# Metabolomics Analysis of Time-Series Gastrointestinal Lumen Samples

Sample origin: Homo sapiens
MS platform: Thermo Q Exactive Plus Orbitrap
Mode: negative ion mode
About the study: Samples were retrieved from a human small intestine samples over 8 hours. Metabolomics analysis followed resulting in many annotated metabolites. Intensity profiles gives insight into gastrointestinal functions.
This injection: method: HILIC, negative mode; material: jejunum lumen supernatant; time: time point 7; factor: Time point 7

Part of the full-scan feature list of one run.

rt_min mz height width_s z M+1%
7.01 357.213 2.8e5 3 1 20
7.01 112.984 2.7e5 6 - -
7.01 161.044 2.2e5 91 - -
7.01 115.919 1.6e5 5 - -
7.01 61.987 1.6e5 2 - -
7.01 232.930 1.3e5 5 1 21
7.01 85.028 1.3e5 8 - -
7.01 71.012 1.0e5 3 - -
7.01 441.115 1.0e5 4 1 18
7.01 101.023 9.2e4 14 - -
7.01 102.955 8.6e4 3 - -
7.01 278.054 2.8e5 2 1 10
7.01 87.007 2.0e5 11 - -
7.01 330.202 1.3e5 3 1 13
7.01 216.992 1.1e5 8 - -
7.02 208.985 2.7e5 5 - -
7.02 108.900 2.2e5 2 - -
7.02 110.897 1.3e5 2 - -
7.02 269.054 1.3e5 3 - -
7.02 288.083 8.9e4 3 - -
7.03 142.997 3.8e5 5 1 6
7.03 112.984 3.2e5 3 1 2
7.03 242.077 2.5e5 3 1 9
7.03 61.987 1.2e5 2 - -
7.03 208.933 1.1e5 4 - -
7.03 210.982 9.8e4 4 - -
7.03 172.956 8.9e4 2 - -
7.03 293.087 5.3e5 2 1 11
7.03 339.092 3.5e5 2 1 14
7.03 118.929 2.3e5 2 - -
7.03 248.032 9.4e4 2 - -
7.04 286.852 8.9e4 2 - -
7.06 65.013 8.1e4 2 1 7
7.07 296.881 6.0e5 6 - -
7.07 464.803 2.4e5 6 1 7
7.07 212.920 1.8e5 7 - -
7.07 298.879 1.2e5 6 - -
7.08 116.024 8.2e4 1 - -
7.08 380.842 4.1e5 6 - -
7.08 548.765 2.0e5 5 1 10
7.08 382.840 1.2e5 6 - -
7.08 632.726 9.9e4 5 1 10
7.10 116.024 9.7e4 3 - -
7.10 87.007 1.2e5 3 - -
7.12 214.047 2.3e5 2 1 6
7.12 152.063 8.5e4 1 - -
7.13 75.007 2.0e5 9 - -
7.13 161.044 1.8e5 7 - -
7.13 100.932 1.4e5 1 - -
7.13 282.155 9.6e4 2 1 11
7.13 193.034 8.2e4 17 - -
7.13 300.192 7.9e4 2 1 13
7.13 243.061 3.7e5 3 1 10
7.13 368.155 1.1e5 3 1 14
7.13 397.244 1.0e5 3 1 18
7.13 101.023 9.4e4 5 - -
7.14 140.149 4.0e5 3 1 6
7.14 152.063 2.0e5 1 - -
7.15 219.050 5.0e5 3 1 9
7.15 97.028 4.4e5 3 1 6
7.15 99.007 4.1e5 2 1 5
7.15 87.007 1.4e5 3 - -
7.15 69.033 1.3e5 3 - -
7.15 378.218 9.5e4 2 1 14
7.16 132.866 2.2e5 1 - -
7.16 129.018 1.7e5 3 - -
7.16 97.028 2.7e5 2 - -
7.16 327.092 1.3e5 3 1 12
7.16 116.927 9.5e4 2 - -
7.16 118.929 1.9e5 6 - -
7.16 115.919 1.4e5 3 - -
7.16 322.077 8.8e4 3 1 15
7.18 160.060 1.0e5 4 1 9
7.18 186.076 8.5e4 3 - -
7.19 142.997 3.2e5 8 - -
7.19 116.927 2.4e5 2 - -
7.20 300.192 2.5e5 3 1 12
7.20 116.024 1.1e5 5 1 8
7.20 85.028 8.8e4 4 - -
7.21 132.866 3.7e5 4 - -
7.21 102.955 1.5e5 4 - -
7.22 208.985 2.2e5 17 - -
7.22 352.103 2.1e5 12 1 19
7.22 111.007 1.1e5 2 - -
7.22 98.970 9.7e4 7 - -
7.22 99.007 2.6e5 4 - -
7.22 160.840 1.9e5 2 - -
7.24 128.958 1.9e5 1 - -
7.25 134.864 3.0e5 23 - -
7.25 214.995 2.6e5 16 - -
7.25 115.919 2.2e5 6 - -
7.25 286.176 1.3e5 3 - -
7.25 136.862 1.2e5 28 - -
7.25 92.926 1.1e5 15 - -
7.25 102.955 2.0e5 4 - -
7.25 216.992 8.3e4 14 - -
7.26 82.953 1.5e5 17 - -
7.26 162.838 3.1e5 5 1 3
7.26 99.007 2.6e5 3 - -
7.26 170.832 9.1e4 5 - -
7.27 160.840 3.3e5 4 - -
7.30 191.018 5.7e5 18 - -
7.30 187.940 4.0e5 9 - -
7.30 215.055 3.8e5 3 1 10
7.30 61.987 2.9e5 7 - -
7.30 99.007 2.7e5 2 - -
7.30 130.086 2.7e5 1 1 7
7.30 87.007 2.3e5 9 - -
7.30 191.055 2.3e5 23 - -
7.30 115.919 2.0e5 2 - -
7.30 133.013 1.6e5 8 - -
7.30 331.079 1.6e5 4 1 14
7.30 217.047 1.4e5 6 - -
7.30 232.931 1.3e5 8 - -
7.30 111.007 1.3e5 6 - -
7.30 165.039 1.0e5 16 - -
7.32 261.061 6.2e5 4 1 10
7.32 129.018 5.2e5 17 1 6
7.32 172.956 4.6e5 18 - -
7.32 142.997 2.9e5 10 - -
7.32 130.086 2.9e5 2 1 6
7.32 227.139 2.0e5 10 1 13
7.32 85.028 1.7e5 13 - -
7.32 381.095 1.6e5 3 1 15
7.32 205.034 1.5e5 10 1 8
7.32 256.058 1.5e5 7 - -
7.32 154.997 9.6e4 9 - -
7.32 71.012 8.8e4 10 - -
7.32 173.008 2.8e5 17 - -
7.32 102.955 2.1e5 5 - -
7.32 335.053 1.7e5 3 1 15
7.32 140.149 1.3e5 3 1 8
7.32 218.962 1.2e5 17 - -
7.32 98.970 1.1e5 5 - -
7.32 147.028 1.0e5 34 - -
7.32 305.050 1.0e5 10 1 13
7.32 94.979 9.3e4 14 - -
7.33 175.023 1.4e5 16 1 9
7.33 351.129 8.4e4 3 - -
7.35 116.927 5.1e5 18 - -
7.35 282.083 2.3e5 3 1 11
7.35 454.266 1.5e5 2 1 20
7.35 98.970 1.3e5 2 - -
7.35 111.007 1.3e5 7 - -
7.35 161.008 1.1e5 17 - -
7.36 100.932 4.0e5 7 - -
7.36 132.866 3.4e5 3 - -
7.36 210.930 2.6e5 15 - -
7.36 102.955 2.2e5 2 - -
7.37 208.933 5.9e5 15 - -
7.37 245.066 4.4e5 11 1 11
7.37 75.007 2.7e5 16 - -
7.37 335.061 1.3e5 25 - -
7.37 286.911 8.6e4 10 - -
7.38 100.932 4.0e5 2 - -
7.38 98.970 1.1e5 2 - -
7.38 268.103 8.0e4 3 - -
7.39 222.097 3.7e5 3 1 9
7.39 115.919 2.0e5 6 - -
7.39 235.108 1.1e5 3 1 10
7.40 102.955 2.1e5 2 - -
7.40 279.134 9.6e4 2 1 15
7.40 189.039 6.2e5 10 1 8
7.40 132.866 3.6e5 2 - -
7.40 98.970 1.3e5 3 - -
7.41 353.087 3.4e5 21 - -
7.41 61.987 3.0e5 10 - -
7.41 329.063 1.7e5 3 1 13
7.41 232.924 1.0e5 10 - -
7.41 104.952 8.1e4 23 - -
7.42 293.087 1.2e5 3 1 15
7.43 102.955 2.3e5 9 - -
7.44 100.932 4.0e5 3 - -
7.44 132.866 3.7e5 3 - -
7.44 98.970 1.3e5 8 - -
7.44 190.927 1.1e5 15 - -
7.44 159.028 9.2e4 3 - -
7.45 94.979 7.9e4 22 - -
7.45 75.007 2.9e5 3 1 2
7.45 329.087 1.1e5 3 1 17
7.45 119.033 9.2e4 4 - -
7.46 71.012 2.0e5 2 - -
7.46 99.007 1.3e5 17 - -
7.47 113.023 2.6e5 3 - -
7.47 85.028 9.9e4 3 - -
7.47 294.094 8.5e4 2 2 31
7.48 75.007 2.7e5 2 - -
7.48 101.023 1.7e5 5 - -
7.50 132.866 3.3e5 3 - -
7.50 215.139 2.0e5 3 1 9
7.50 115.919 1.6e5 6 - -
7.50 82.953 1.3e5 4 - -
7.50 100.932 3.7e5 2 - -
7.51 61.987 2.3e5 3 - -
7.52 143.033 4.2e5 3 - -
7.53 129.018 2.7e5 3 - -
7.54 111.018 1.2e5 3 - -
7.54 155.008 1.7e5 2 - -
7.54 148.042 1.1e5 3 - -
7.55 160.060 3.2e5 2 1 6
7.55 328.106 1.9e5 3 - -
7.55 84.007 8.7e4 15 - -
7.55 201.039 4.9e5 3 1 9
7.55 129.018 3.0e5 11 - -
7.55 336.156 2.7e5 3 1 12
7.55 156.092 1.3e5 3 - -
7.55 116.024 1.3e5 70 - -
7.55 82.953 1.2e5 3 - -
7.55 95.012 1.0e5 4 - -
7.55 283.066 8.0e4 3 - -
7.57 125.023 9.4e4 4 - -
7.58 87.007 4.4e5 5 - -
7.58 235.108 1.9e5 2 1 13
7.58 90.026 1.7e5 4 - -
7.58 415.171 1.3e5 2 1 20
7.59 131.033 5.8e5 4 - -
7.59 269.087 3.0e5 16 - -
7.59 132.866 2.4e5 13 - -
7.59 264.072 1.4e5 17 1 17
7.61 85.028 4.4e5 2 - -
7.61 61.987 2.6e5 4 - -
7.61 218.032 2.4e5 18 - -
7.61 242.051 1.4e5 17 - -
7.61 293.087 3.5e5 3 1 15
7.61 329.063 1.8e5 3 1 12
7.61 339.092 1.8e5 3 - -
7.62 179.100 1.0e5 4 - -
7.62 85.028 4.5e5 1 - -
7.63 87.007 5.8e5 4 - -
7.63 411.161 1.0e5 3 - -
7.64 315.071 8.3e4 4 - -
7.64 75.007 3.4e5 4 - -
7.65 367.104 5.5e5 11 1 14
7.65 125.023 2.0e5 4 - -
7.65 261.061 1.4e5 3 - -
7.65 179.098 1.2e5 4 - -
7.65 179.045 1.1e5 7 - -
7.65 187.071 1.1e5 3 - -
7.65 179.064 1.3e5 12 - -
7.66 179.013 8.2e4 6 - -
7.66 85.028 6.5e5 2 - -
7.66 100.932 4.8e5 12 - -
7.66 401.155 2.4e5 2 1 23
7.66 221.092 2.4e5 2 1 13
7.67 95.012 2.6e5 6 - -
7.67 61.987 2.3e5 2 - -
7.67 83.012 1.1e5 13 - -
7.67 89.038 9.5e4 4 - -
7.68 233.029 1.4e5 3 - -
7.68 73.028 1.3e5 12 - -
7.68 89.007 9.6e4 3 - -
7.68 123.900 8.0e4 26 - -
7.69 97.028 9.2e4 13 - -
7.69 265.118 2.0e5 2 1 16
7.70 182.027 3.6e5 2 1 9
7.70 226.064 2.4e5 12 1 22
7.70 61.987 2.2e5 2 - -
7.70 393.187 7.9e4 8 - -
7.71 366.108 1.3e5 11 - -
7.72 100.932 4.7e5 2 - -
7.72 95.012 3.0e5 3 - -
7.72 125.023 2.8e5 5 - -
7.72 114.026 2.2e5 12 - -
7.72 133.049 1.9e5 17 - -
7.72 144.922 1.4e5 38 - -
7.72 116.927 1.1e5 7 - -
7.72 222.097 9.9e4 3 - -
7.72 115.038 9.8e4 9 - -
7.73 87.007 6.1e5 4 - -
7.74 95.012 2.3e5 3 - -
7.74 125.023 1.8e5 1 - -
7.75 61.987 1.9e5 2 - -
7.75 115.919 1.5e5 7 - -
7.75 255.071 1.7e5 5 - -
7.76 156.051 9.6e4 5 - -
7.76 75.007 3.8e5 5 - -
7.76 381.187 2.5e5 2 1 18
7.76 82.953 1.1e5 3 - -
7.77 201.123 2.5e5 2 1 9
7.77 360.129 1.7e5 1 - -
7.77 231.134 1.1e5 2 - -
7.78 217.047 1.9e5 3 - -
7.79 91.002 5.4e5 3 - -
7.79 181.060 2.3e5 1 - -
7.81 71.012 4.1e5 3 - -
7.82 181.022 1.1e5 3 - -
7.84 75.007 3.3e5 9 - -
7.87 128.034 2.1e5 10 - -
7.87 84.989 1.3e5 5 - -
7.87 181.024 4.8e5 2 - -
7.87 248.053 9.7e4 8 - -
7.88 181.061 4.8e5 6 - -
7.88 187.107 2.1e5 9 - -
7.88 724.871 1.8e5 11 - -
7.88 453.925 8.9e4 7 - -
7.88 181.112 3.9e5 4 1 7
7.88 181.744 8.1e4 3 - -
7.90 173.044 1.9e5 6 - -
7.90 133.065 9.0e4 8 - -
7.90 184.078 8.0e4 5 - -
7.91 217.118 2.7e5 3 - -
7.91 163.060 3.8e5 8 - -
7.91 244.129 9.8e4 5 - -
7.91 180.065 9.1e4 4 - -
7.92 116.070 1.4e5 9 - -
7.92 792.858 1.1e5 11 - -
7.92 326.087 9.4e4 5 - -
7.92 306.200 1.5e5 5 - -
7.93 192.108 8.3e4 6 - -
7.93 251.103 1.1e5 3 - -
7.93 299.097 9.7e4 3 - -
7.94 124.120 3.2e5 6 - -
7.95 181.116 4.4e5 2 1 7
7.95 112.963 1.3e5 1 - -
7.95 656.884 2.4e5 11 1 13
7.95 279.098 9.5e4 2 - -
7.96 520.908 5.1e5 12 1 10
7.96 181.023 1.9e5 1 - -
7.96 257.077 1.3e5 2 1 10
7.96 588.896 4.0e5 11 1 12
7.96 330.166 9.0e4 4 - -
7.97 100.932 2.8e5 3 - -
7.97 259.129 2.4e5 3 1 16
7.99 293.087 1.4e5 4 1 15
7.99 293.113 1.8e5 3 1 14
7.99 259.006 1.7e5 6 1 8
7.99 116.927 1.7e5 2 - -
7.99 251.103 1.0e5 2 - -
8.00 100.932 4.4e5 6 - -
8.00 87.007 2.2e5 5 - -
8.00 102.955 1.2e5 7 - -
8.02 209.065 1.9e5 4 - -
8.02 245.042 3.6e5 3 1 7
8.02 439.108 2.2e5 6 - -
8.02 119.033 2.1e5 4 - -
8.02 61.987 1.2e5 4 - -
8.02 285.106 1.1e5 3 - -
8.02 430.229 8.8e4 3 1 22
8.02 129.018 2.7e5 3 - -
8.02 115.919 2.2e5 2 - -
8.02 144.922 1.2e5 32 - -
8.03 219.044 3.3e5 8 1 8
8.03 318.166 2.2e5 3 1 15
8.03 233.077 1.4e5 2 1 10
8.03 288.156 1.2e5 3 1 12
8.04 243.061 5.5e5 2 1 12
8.04 245.113 3.6e5 2 1 13
8.04 205.064 1.8e5 2 - -
8.04 259.129 5.9e5 2 1 12
8.04 85.028 5.2e5 5 - -
8.04 215.066 4.8e5 2 1 9
8.05 185.092 6.3e5 2 1 8
8.05 316.150 1.2e5 2 - -
8.05 367.171 8.1e4 2 - -
8.05 253.080 7.9e4 2 - -
8.05 115.919 1.8e5 13 - -
8.05 211.081 1.1e5 3 1 18
8.06 89.023 5.7e5 3 - -
8.06 61.987 1.3e5 3 - -
8.06 292.129 1.1e5 3 1 16
8.07 301.151 8.2e4 3 - -
8.08 100.932 3.8e5 13 - -
8.08 262.978 2.4e5 3 1 5
8.08 194.990 1.7e5 3 - -
8.08 99.007 1.2e5 10 - -
8.09 129.018 4.3e5 5 - -
8.09 243.050 3.1e5 2 1 11
8.09 154.997 2.6e5 2 - -
8.09 330.965 1.0e5 3 - -
8.09 369.006 9.0e4 2 - -
8.09 240.996 8.2e4 2 - -
8.10 308.124 2.4e5 2 1 13
8.10 330.166 1.1e5 2 - -
8.10 303.094 1.9e5 2 - -
8.11 171.040 5.0e5 3 1 7
8.11 239.028 9.1e4 3 - -
8.11 345.177 8.5e4 4 1 13
8.12 89.023 5.5e5 3 - -
8.12 245.113 4.5e5 3 1 11
8.12 258.145 4.3e5 3 1 11
8.12 259.129 6.4e5 2 1 13
8.12 274.140 2.9e5 3 1 13
8.12 256.093 1.3e5 3 1 13
8.13 579.190 2.6e5 3 1 26
8.13 61.987 1.1e5 3 - -
8.14 363.054 9.0e4 3 - -
8.14 301.151 8.2e4 4 - -
8.16 288.156 3.1e5 3 1 14
8.16 65.013 1.1e5 29 - -
8.16 129.018 3.2e5 4 - -
8.16 237.087 1.3e5 3 1 14
8.17 144.029 2.3e5 3 - -
8.18 278.114 1.7e5 3 1 18
8.19 91.058 5.5e5 4 1 4
8.19 89.023 5.4e5 2 - -
8.20 87.007 2.8e5 8 - -
8.20 201.067 2.8e5 3 1 8
8.20 133.079 2.6e5 3 - -
8.20 61.987 1.7e5 4 - -
8.20 227.103 1.6e5 4 - -
